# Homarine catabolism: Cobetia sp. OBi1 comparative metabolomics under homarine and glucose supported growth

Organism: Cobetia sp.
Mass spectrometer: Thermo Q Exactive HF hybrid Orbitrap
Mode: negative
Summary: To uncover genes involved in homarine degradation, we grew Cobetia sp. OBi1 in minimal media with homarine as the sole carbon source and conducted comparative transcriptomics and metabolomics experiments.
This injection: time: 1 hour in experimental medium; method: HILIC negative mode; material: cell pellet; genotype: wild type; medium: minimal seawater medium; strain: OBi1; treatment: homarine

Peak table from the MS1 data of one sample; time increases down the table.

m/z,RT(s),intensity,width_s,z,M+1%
119.060,327,4.7e4,22,-,-
401.106,327,4.4e4,34,-,-
146.096,327,4.1e4,27,-,-
146.035,327,3.2e4,10,-,-
185.082,327,3.1e4,10,-,-
176.032,328,6.3e4,18,-,-
78.972,328,3.1e4,6,-,-
257.240,328,3.0e4,14,-,-
239.140,329,7.8e4,144,-,-
169.097,330,1.6e5,69,-,-
144.974,331,8.0e4,65,-,-
248.112,332,5.3e4,22,-,-
323.159,332,4.7e4,22,-,-
232.924,333,8.0e4,33,-,-
241.217,333,4.6e4,36,-,-
90.034,333,4.6e4,23,-,-
140.062,333,3.9e4,17,-,-
202.106,333,3.0e4,16,-,-
138.044,334,8.6e4,32,-,-
171.088,334,4.9e4,23,-,-
232.028,334,4.5e4,25,-,-
103.014,334,3.8e4,32,-,-
292.192,334,3.6e4,6,-,-
232.117,334,3.4e4,24,-,-
558.658,334,3.3e4,32,-,-
178.070,335,6.6e4,21,-,-
107.043,336,2.2e5,4,-,-
230.101,336,2.0e5,23,-,-
145.051,336,2.0e5,4,-,-
105.045,336,1.9e5,4,-,-
130.040,336,1.8e5,4,-,-
133.051,336,1.5e5,4,-,-
94.029,336,1.4e5,48,-,-
188.038,336,1.3e5,23,-,-
159.067,336,1.0e5,4,-,-
199.051,336,4.1e4,23,-,-
340.167,336,3.2e4,18,-,-
269.091,337,1.2e5,32,-,-
203.118,337,4.0e4,15,-,-
137.036,338,8.9e4,15,-,-
440.186,338,8.1e4,33,-,-
403.063,338,6.9e4,16,-,-
746.230,338,5.7e4,17,-,-
273.088,339,3.8e4,28,-,-
185.108,339,3.1e5,22,1,14
91.039,339,2.6e5,23,-,-
171.055,339,3.2e4,14,-,-
322.156,340,2.2e5,23,-,-
154.050,340,1.9e5,26,-,-
180.029,340,1.8e5,29,-,-
335.089,340,1.3e5,20,-,-
366.146,340,9.3e4,23,1,21
215.082,340,8.4e4,22,-,-
270.125,340,8.0e4,23,-,-
281.249,340,5.9e4,16,-,-
609.183,340,3.9e4,15,-,-
247.109,341,2.8e5,22,-,-
325.086,341,1.0e5,32,-,-
201.103,342,2.0e5,23,-,-
131.035,342,1.4e5,4,-,-
171.067,342,1.1e5,4,-,-
118.040,342,1.1e5,4,-,-
147.067,342,8.4e4,10,-,-
144.056,342,4.2e4,4,-,-
61.009,342,3.1e4,21,-,-
248.582,342,3.0e4,13,-,-
157.051,343,1.1e5,11,-,-
227.089,343,4.6e4,16,-,-
213.186,343,3.0e4,12,-,-
61.036,344,6.0e4,25,-,-
219.113,344,5.9e4,19,-,-
137.036,345,7.4e4,13,-,-
241.072,346,3.3e4,20,-,-
294.179,347,3.8e4,15,-,-
103.998,347,3.0e4,22,-,-
380.110,348,6.5e4,21,-,-
336.120,348,4.7e4,24,-,-
117.055,348,3.8e4,53,-,-
116.034,348,3.7e4,23,-,-
185.154,348,3.0e4,49,-,-
120.056,348,2.6e5,8,-,-
133.051,348,1.8e5,8,-,-
121.051,348,1.6e5,8,-,-
66.008,348,1.5e5,4,-,-
163.062,348,1.4e5,9,-,-
122.035,348,1.4e5,9,-,-
131.035,348,1.4e5,8,-,-
150.066,348,1.3e5,8,-,-
186.078,348,1.3e5,9,-,-
159.067,348,1.2e5,8,-,-
177.077,348,9.8e4,8,-,-
172.062,348,8.4e4,8,-,-
134.071,348,8.4e4,16,-,-
175.062,348,7.4e4,10,-,-
107.037,348,5.7e4,11,-,-
162.078,348,5.1e4,14,-,-
123.066,348,4.7e4,8,-,-
190.073,348,4.5e4,8,-,-
146.035,348,3.3e4,5,-,-
185.082,349,3.6e4,19,-,-
